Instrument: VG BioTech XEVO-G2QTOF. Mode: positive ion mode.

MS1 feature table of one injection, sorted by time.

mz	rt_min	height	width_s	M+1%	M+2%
1336.606	5.42	6.0e2	1	-	-
1119.561	5.42	7.2e2	1	-	-
323.151	5.42	5.9e2	1	-	-
749.370	5.42	1.5e3	1	-	-
450.243	5.42	1.0e3	1	-	-
1105.482	5.42	8.2e2	1	-	-
1351.568	5.42	5.9e2	1	-	-
255.213	5.42	1.4e3	1	19	-
408.262	5.42	1.3e3	1	20	-
709.377	5.42	1.2e3	1	36	-
1335.610	5.42	1.2e3	1	-	-
529.192	5.42	1.2e3	4	-	-
534.226	5.42	1.0e3	3	-	-
1336.634	5.42	9.5e2	1	49	-
459.311	5.42	9.5e2	1	-	-
365.141	5.42	9.4e2	4	-	-
1251.640	5.42	7.3e2	2	-	-
1335.651	5.42	6.6e2	2	-	-
1119.542	5.42	6.6e2	1	48	-
215.180	5.42	6.1e2	2	-	-
1313.566	5.42	5.6e2	1	75	-
1071.482	5.42	5.6e2	1	-	-
233.188	5.42	5.5e2	1	-	-
610.303	5.43	6.4e2	3	-	-
1251.617	5.43	5.9e2	1	-	-
432.228	5.43	5.6e2	1	-	-
127.040	5.43	5.4e2	1	-	-
283.205	5.43	1.1e3	3	-	-
1071.508	5.43	9.9e2	1	-	-
551.216	5.43	9.5e2	1	-	-
1205.458	5.43	7.1e2	0	-	-
1151.466	5.43	6.9e2	1	-	-
1288.672	5.43	1.6e3	2	55	-
1369.660	5.43	1.1e3	1	-	-
469.256	5.43	7.1e2	2	-	-
1087.472	5.43	7.0e2	1	-	-
1165.476	5.43	6.4e2	1	-	-
301.216	5.43	1.0e3	3	-	-
143.071	5.43	9.6e2	4	-	-
689.365	5.43	8.8e2	1	-	-
